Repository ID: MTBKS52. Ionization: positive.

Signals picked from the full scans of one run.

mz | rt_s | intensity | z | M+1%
488.255 | 685 | 2.2e1 | - | -
336.270 | 685 | 1.8e1 | - | -
581.277 | 685 | 7.1e0 | - | -
333.252 | 686 | 3.6e1 | - | -
101.012 | 686 | 9.1e0 | - | -
674.178 | 686 | 6.1e0 | - | -
112.969 | 686 | 8.1e0 | - | -
143.968 | 687 | 3.5e1 | - | -
241.891 | 687 | 1.7e1 | - | -
115.967 | 687 | 2.0e1 | - | -
508.270 | 687 | 9.1e0 | - | -
338.295 | 687 | 6.1e0 | - | -
128.954 | 688 | 2.0e1 | - | -
469.239 | 689 | 2.6e1 | - | -
102.097 | 689 | 1.6e1 | - | -
497.319 | 689 | 1.4e1 | - | -
117.967 | 689 | 1.0e1 | - | -
333.256 | 690 | 3.5e1 | - | -
243.893 | 690 | 1.3e1 | - | -
412.233 | 690 | 1.0e1 | - | -
533.365 | 690 | 8.1e0 | - | -
413.230 | 690 | 5.1e0 | - | -
100.019 | 690 | 8.1e0 | - | -
354.289 | 691 | 2.7e1 | - | -
144.984 | 691 | 7.1e0 | - | -
158.967 | 691 | 3.6e1 | - | -
537.316 | 691 | 2.2e1 | - | -
532.361 | 691 | 2.0e1 | - | -
156.004 | 692 | 5.1e0 | - | -
114.018 | 692 | 5.1e0 | - | -
453.236 | 692 | 5.1e0 | - | -
169.982 | 692 | 1.7e1 | - | -
101.073 | 692 | 1.2e1 | - | -
100.015 | 693 | 1.5e1 | - | -
507.275 | 693 | 1.4e1 | - | -
479.307 | 693 | 4.1e1 | - | -
101.013 | 693 | 8.1e0 | - | -
110.980 | 693 | 4.1e0 | - | -
145.964 | 694 | 1.2e1 | - | -
114.979 | 694 | 8.1e0 | - | -
186.972 | 694 | 2.6e1 | - | -
130.972 | 694 | 1.5e1 | - | -
110.521 | 694 | 6.0e0 | - | -
334.253 | 695 | 9.1e0 | - | -
151.975 | 695 | 5.1e0 | - | -
559.179 | 696 | 7.1e0 | - | -
542.326 | 696 | 8.1e0 | - | -
112.520 | 697 | 1.7e1 | - | -
288.630 | 697 | 5.1e0 | - | -
354.282 | 697 | 1.3e1 | - | -
126.975 | 698 | 6.1e0 | - | -
337.281 | 698 | 2.3e1 | - | -
402.373 | 698 | 8.1e0 | - | -
146.984 | 698 | 5.1e0 | - | -
279.239 | 699 | 2.5e1 | - | -
113.020 | 699 | 2.1e1 | - | -
137.970 | 699 | 9.2e0 | - | -
185.992 | 699 | 9.1e0 | - | -
537.317 | 699 | 1.3e1 | - | -
452.249 | 699 | 9.1e0 | - | -
507.280 | 700 | 1.7e1 | - | -
182.982 | 700 | 3.6e1 | - | -
140.998 | 700 | 1.9e1 | - | -
100.018 | 700 | 1.2e1 | - | -
163.996 | 700 | 4.1e0 | - | -
158.970 | 701 | 4.1e1 | - | -
169.984 | 701 | 9.1e0 | - | -
302.897 | 701 | 4.1e0 | - | -
128.955 | 702 | 2.2e1 | - | -
241.894 | 702 | 1.9e1 | - | -
619.265 | 702 | 6.1e0 | - | -
279.235 | 703 | 2.2e1 | - | -
115.970 | 703 | 3.2e1 | - | -
353.278 | 704 | 4.4e1 | 1 | 30
102.034 | 704 | 8.1e0 | - | -
185.981 | 704 | 6.1e0 | - | -
111.524 | 704 | 3.0e1 | - | -
569.236 | 704 | 6.1e0 | - | -
108.972 | 704 | 5.1e0 | - | -
143.968 | 705 | 3.2e1 | - | -
111.986 | 705 | 1.4e1 | - | -
261.232 | 705 | 1.6e1 | - | -
489.279 | 706 | 2.3e1 | - | -
169.991 | 706 | 8.5e0 | - | -
110.519 | 706 | 6.1e0 | - | -
101.077 | 706 | 1.4e1 | - | -
144.982 | 706 | 9.1e0 | - | -
140.952 | 706 | 8.1e0 | - | -
183.963 | 706 | 8.1e0 | - | -
522.302 | 707 | 2.6e1 | - | -
113.018 | 707 | 1.9e1 | - | -
201.018 | 707 | 1.5e1 | - | -
279.246 | 707 | 1.2e1 | - | -
126.965 | 707 | 4.1e0 | - | -
496.353 | 708 | 1.6e1 | - | -
471.264 | 708 | 1.1e1 | - | -
169.981 | 708 | 9.1e0 | - | -
149.950 | 708 | 5.2e0 | - | -
113.022 | 708 | 1.9e1 | - | -
112.524 | 708 | 1.8e1 | - | -
337.290 | 708 | 1.3e1 | - | -
182.988 | 709 | 3.9e1 | - | -
128.957 | 709 | 2.8e1 | - | -
117.965 | 709 | 1.0e1 | - | -
110.022 | 709 | 3.9e1 | - | -
140.998 | 710 | 2.4e1 | - | -
241.889 | 710 | 2.3e1 | - | -
616.463 | 710 | 7.9e0 | - | -
109.023 | 710 | 5.1e0 | - | -
109.527 | 711 | 4.1e0 | - | -
100.015 | 711 | 9.1e0 | - | -
459.342 | 712 | 9.9e0 | - | -
144.993 | 712 | 1.0e1 | - | -
102.511 | 713 | 7.1e0 | - | -
178.996 | 713 | 7.1e0 | - | -
402.338 | 713 | 5.1e0 | - | -
528.425 | 714 | 1.9e1 | - | -
101.514 | 714 | 9.1e0 | - | -
102.134 | 714 | 6.1e0 | - | -
107.073 | 714 | 6.1e0 | - | -
528.417 | 715 | 2.7e1 | - | -
496.350 | 715 | 1.6e1 | - | -
101.014 | 715 | 6.1e0 | - | -
291.265 | 715 | 2.1e1 | - | -
128.956 | 715 | 2.1e1 | - | -
165.994 | 715 | 2.1e1 | - | -
158.003 | 715 | 7.1e0 | - | -
484.392 | 716 | 4.0e1 | - | -
115.971 | 716 | 2.9e1 | - | -
113.023 | 716 | 2.1e1 | - | -
498.416 | 716 | 1.6e1 | - | -
381.349 | 716 | 1.4e1 | - | -
313.914 | 716 | 1.0e1 | 3 | 54
101.973 | 716 | 4.6e0 | - | -
371.290 | 717 | 1.1e1 | - | -
423.337 | 717 | 2.3e1 | - | -
100.016 | 718 | 1.4e1 | - | -
579.290 | 718 | 1.3e1 | - | -
155.974 | 718 | 4.1e0 | - | -
440.367 | 718 | 4.4e1 | - | -
101.078 | 718 | 8.8e0 | - | -
367.338 | 718 | 8.1e0 | - | -
529.257 | 718 | 4.6e0 | - | -
379.316 | 719 | 3.7e1 | - | -
143.965 | 719 | 3.4e1 | - | -
528.434 | 719 | 2.1e1 | - | -
102.038 | 719 | 6.1e0 | - | -
156.996 | 719 | 1.2e1 | - | -
115.970 | 720 | 3.0e1 | - | -
112.967 | 720 | 1.4e1 | - | -
402.304 | 721 | 1.6e1 | - | -
371.276 | 721 | 1.6e1 | - | -
454.304 | 721 | 3.4e1 | - | -
454.381 | 721 | 2.9e1 | - | -
102.095 | 721 | 1.3e1 | - | -
125.969 | 722 | 9.7e0 | - | -
533.365 | 722 | 9.4e0 | - | -
114.976 | 723 | 6.1e0 | - | -
163.992 | 723 | 6.1e0 | - | -
126.977 | 723 | 5.9e0 | - | -
395.365 | 723 | 5.1e0 | - | -
141.000 | 724 | 3.4e1 | - | -
379.310 | 724 | 3.0e1 | - | -
336.299 | 724 | 2.3e1 | - | -
145.959 | 724 | 1.5e1 | - | -
445.326 | 724 | 2.7e1 | - | -
112.971 | 725 | 9.1e0 | - | -
107.070 | 725 | 5.1e0 | - | -
184.994 | 725 | 3.4e1 | - | -
528.422 | 725 | 2.1e1 | - | -
101.013 | 725 | 8.0e0 | - | -
289.882 | 726 | 4.1e0 | - | -
489.343 | 726 | 1.4e1 | - | -
156.991 | 726 | 1.1e1 | - | -
131.539 | 726 | 5.1e0 | - | -
168.004 | 726 | 5.1e0 | - | -
100.014 | 727 | 2.1e1 | - | -
114.016 | 727 | 6.1e0 | - | -
372.297 | 727 | 5.1e0 | - | -
424.373 | 727 | 2.0e1 | - | -
128.959 | 727 | 1.9e1 | - | -
102.131 | 727 | 7.5e0 | - | -
411.363 | 727 | 6.1e0 | - | -
523.371 | 728 | 2.0e1 | - | -
484.397 | 729 | 2.2e1 | 1 | 36
440.371 | 729 | 3.4e1 | - | -
454.387 | 729 | 2.1e1 | - | -
112.521 | 730 | 2.3e1 | - | -
196.003 | 730 | 6.1e0 | - | -
113.018 | 730 | 2.1e1 | - | -
165.996 | 730 | 1.7e1 | - | -
126.971 | 730 | 5.1e0 | - | -
101.073 | 731 | 1.5e1 | - | -
138.977 | 731 | 9.1e0 | - | -
184.989 | 731 | 3.9e1 | - | -
410.360 | 731 | 3.0e1 | - | -
153.981 | 731 | 9.1e0 | - | -
424.374 | 732 | 1.7e1 | - | -
101.508 | 732 | 7.7e0 | - | -
110.522 | 732 | 7.1e0 | - | -
109.522 | 732 | 5.3e0 | - | -
102.094 | 732 | 1.4e1 | - | -
327.253 | 732 | 8.0e0 | - | -
102.014 | 732 | 5.1e0 | - | -
126.978 | 732 | 4.1e0 | - | -
158.970 | 733 | 2.9e1 | - | -
178.999 | 733 | 9.8e0 | - | -
108.965 | 733 | 6.1e0 | - | -
287.256 | 733 | 4.1e0 | - | -
149.964 | 734 | 5.3e0 | - | -
137.976 | 734 | 1.7e1 | - | -
125.970 | 734 | 1.3e1 | - | -
579.308 | 734 | 1.2e1 | - | -
184.991 | 735 | 4.2e1 | - | -
313.917 | 735 | 6.9e0 | - | -
454.302 | 736 | 2.4e1 | - | -
153.965 | 736 | 1.2e1 | - | -
101.010 | 736 | 9.9e0 | - | -
114.026 | 736 | 7.1e0 | - | -
165.991 | 736 | 2.0e1 | - | -
130.970 | 736 | 1.2e1 | - | -
100.011 | 736 | 1.1e1 | - | -
138.981 | 736 | 9.1e0 | - | -
182.982 | 737 | 4.1e1 | - | -
391.303 | 737 | 6.1e0 | - | -
100.959 | 737 | 6.1e0 | - | -
158.975 | 737 | 2.7e1 | - | -
140.997 | 737 | 2.3e1 | - | -
115.970 | 737 | 2.3e1 | - | -
241.895 | 737 | 2.0e1 | - | -
140.959 | 737 | 1.7e1 | - | -
145.959 | 737 | 1.3e1 | - | -
354.960 | 737 | 5.1e0 | - | -
109.522 | 738 | 7.1e0 | - | -
186.972 | 739 | 3.4e1 | - | -
102.094 | 739 | 1.4e1 | - | -
111.985 | 740 | 9.4e0 | - | -
137.969 | 740 | 9.1e0 | - | -
433.258 | 740 | 7.1e0 | - | -
101.013 | 740 | 1.1e1 | - | -
113.970 | 741 | 4.1e1 | - | -
128.957 | 741 | 2.4e1 | - | -
146.994 | 741 | 5.1e0 | - | -
289.902 | 741 | 5.5e0 | - | -
335.262 | 742 | 1.0e1 | - | -
144.988 | 742 | 1.3e1 | - | -
143.963 | 743 | 3.3e1 | - | -
158.970 | 743 | 2.9e1 | - | -
125.981 | 743 | 1.2e1 | - | -
102.508 | 743 | 5.1e0 | - | -
480.313 | 743 | 9.1e0 | - | -
261.894 | 743 | 5.1e0 | - | -
125.973 | 744 | 1.1e1 | - | -
141.001 | 745 | 2.8e1 | - | -
556.445 | 745 | 1.1e1 | - | -
101.010 | 745 | 7.1e0 | - | -
415.316 | 745 | 6.1e0 | - | -
267.906 | 745 | 5.1e0 | - | -
512.432 | 745 | 1.0e1 | - | -
178.992 | 745 | 1.0e1 | - | -
184.993 | 746 | 4.4e1 | - | -
100.014 | 746 | 1.5e1 | - | -
101.075 | 746 | 1.4e1 | - | -
350.279 | 746 | 4.1e0 | - | -
102.100 | 746 | 1.4e1 | - | -
112.970 | 746 | 7.1e0 | - | -
114.973 | 746 | 5.1e0 | - | -
205.093 | 746 | 4.1e0 | - | -
111.524 | 747 | 4.2e1 | - | -
137.973 | 747 | 1.6e1 | - | -
126.968 | 747 | 7.1e0 | - | -
163.997 | 747 | 1.0e1 | - | -
155.975 | 747 | 4.1e0 | - | -
117.967 | 748 | 1.1e1 | - | -
144.981 | 748 | 1.2e1 | - | -
101.510 | 748 | 6.8e0 | - | -
113.019 | 749 | 2.2e1 | - | -
128.958 | 749 | 1.8e1 | - | -
517.388 | 749 | 1.0e1 | - | -
109.973 | 749 | 6.1e0 | - | -
114.023 | 749 | 5.7e0 | - | -
130.968 | 750 | 1.2e1 | - | -
145.958 | 750 | 1.8e1 | - | -
140.953 | 750 | 1.5e1 | - | -
158.000 | 750 | 6.1e0 | - | -
102.510 | 750 | 5.1e0 | - | -
424.378 | 751 | 5.1e0 | - | -
184.989 | 751 | 3.7e1 | - | -
115.968 | 751 | 2.6e1 | - | -
101.013 | 751 | 1.0e1 | - | -
474.373 | 752 | 5.1e0 | - | -
182.978 | 752 | 4.1e1 | - | -
165.992 | 752 | 2.2e1 | - | -
128.953 | 753 | 1.5e1 | - | -
556.451 | 753 | 1.4e1 | - | -
473.352 | 753 | 1.2e1 | - | -
144.985 | 753 | 9.7e0 | - | -
102.131 | 753 | 7.1e0 | - | -
243.895 | 754 | 2.2e1 | - | -
158.005 | 754 | 6.1e0 | - | -
100.960 | 754 | 5.1e0 | - | -
101.074 | 755 | 1.2e1 | - | -
110.023 | 755 | 4.0e1 | - | -
290.907 | 755 | 5.1e0 | - | -
286.919 | 755 | 4.1e0 | - | -
113.970 | 756 | 3.9e1 | - | -
205.091 | 756 | 6.1e0 | - | -
124.959 | 756 | 7.1e0 | - | -
114.019 | 756 | 7.1e0 | - | -
313.913 | 757 | 1.0e1 | - | -
201.012 | 757 | 1.0e1 | - | -
429.337 | 758 | 1.6e1 | - | -
340.374 | 758 | 1.1e1 | - | -
149.960 | 758 | 5.6e0 | - | -
126.976 | 758 | 5.1e0 | - | -
102.092 | 758 | 1.5e1 | - | -
155.010 | 758 | 8.4e0 | - | -
474.372 | 758 | 5.1e0 | - | -
146.984 | 759 | 6.1e0 | - | -
276.059 | 759 | 4.1e0 | - | -
100.015 | 760 | 1.9e1 | - | -
407.351 | 760 | 1.4e1 | - | -
205.093 | 760 | 7.1e0 | - | -
279.166 | 760 | 6.4e0 | - | -
149.028 | 761 | 2.9e1 | - | -
145.958 | 761 | 2.3e1 | - | -
338.295 | 761 | 1.4e1 | - | -
108.522 | 761 | 5.1e0 | - | -
161.990 | 761 | 4.1e0 | - | -
117.961 | 762 | 1.1e1 | - | -
114.968 | 762 | 5.1e0 | - | -
137.968 | 762 | 1.4e1 | - | -
158.001 | 762 | 8.1e0 | - | -
144.986 | 762 | 5.5e0 | - | -
158.008 | 763 | 1.1e1 | - | -
101.973 | 763 | 7.1e0 | - | -
196.001 | 763 | 6.1e0 | - | -
100.961 | 763 | 6.1e0 | - | -
114.016 | 763 | 5.1e0 | - | -
517.377 | 764 | 6.1e0 | - | -
145.950 | 764 | 1.1e1 | - | -
108.969 | 764 | 6.9e0 | - | -
188.982 | 764 | 6.1e0 | - | -
178.994 | 765 | 1.2e1 | - | -
167.996 | 765 | 7.6e0 | - | -
124.959 | 765 | 5.4e0 | - | -
182.971 | 765 | 3.4e1 | - | -
157.002 | 765 | 1.0e1 | - | -
715.197 | 765 | 6.1e0 | - | -
142.991 | 766 | 1.7e1 | - | -
101.075 | 766 | 1.6e1 | - | -
335.273 | 766 | 8.1e0 | - | -
293.892 | 766 | 5.1e0 | - | -
241.892 | 766 | 2.8e1 | - | -
153.963 | 766 | 1.0e1 | - | -
102.039 | 766 | 5.1e0 | - | -
184.991 | 767 | 4.2e1 | - | -
243.890 | 767 | 2.5e1 | - | -
114.023 | 767 | 8.1e0 | - | -
429.329 | 768 | 2.4e1 | - | -
146.972 | 768 | 8.1e0 | - | -
159.975 | 768 | 5.1e0 | - | -
109.527 | 769 | 6.1e0 | - | -
101.511 | 769 | 1.1e1 | - | -
363.328 | 769 | 1.1e1 | - | -
101.014 | 769 | 9.9e0 | - | -
482.427 | 769 | 5.1e0 | - | -
114.972 | 769 | 5.1e0 | - | -
165.992 | 770 | 2.0e1 | - | -
112.978 | 770 | 7.1e0 | - | -
165.998 | 770 | 1.8e1 | - | -
100.962 | 770 | 6.0e0 | - | -
140.960 | 771 | 2.0e1 | - | -
145.958 | 771 | 1.5e1 | - | -
102.127 | 771 | 7.8e0 | - | -
512.432 | 771 | 6.1e0 | - | -
115.971 | 771 | 3.7e1 | - | -
141.002 | 771 | 3.2e1 | - | -
142.993 | 772 | 1.6e1 | - | -
114.021 | 772 | 9.1e0 | - | -
363.318 | 773 | 1.4e1 | - | -
130.968 | 773 | 8.1e0 | - | -
186.985 | 773 | 3.2e1 | 1 | 9
223.995 | 773 | 3.1e1 | - | -
122.971 | 773 | 5.1e0 | - | -
140.998 | 774 | 2.8e1 | - | -
137.968 | 774 | 1.2e1 | - | -
128.958 | 774 | 1.1e1 | - | -
101.508 | 775 | 1.1e1 | - | -
101.016 | 775 | 8.1e0 | - | -
314.904 | 775 | 7.1e0 | - | -
145.963 | 776 | 2.7e1 | - | -
100.016 | 776 | 1.7e1 | - | -
101.075 | 776 | 1.3e1 | - | -
385.296 | 776 | 1.7e1 | - | -
140.962 | 776 | 9.5e0 | - | -
241.895 | 777 | 2.8e1 | - | -
110.021 | 778 | 2.8e1 | - | -
100.966 | 778 | 6.1e0 | - | -
109.976 | 778 | 5.1e0 | - | -
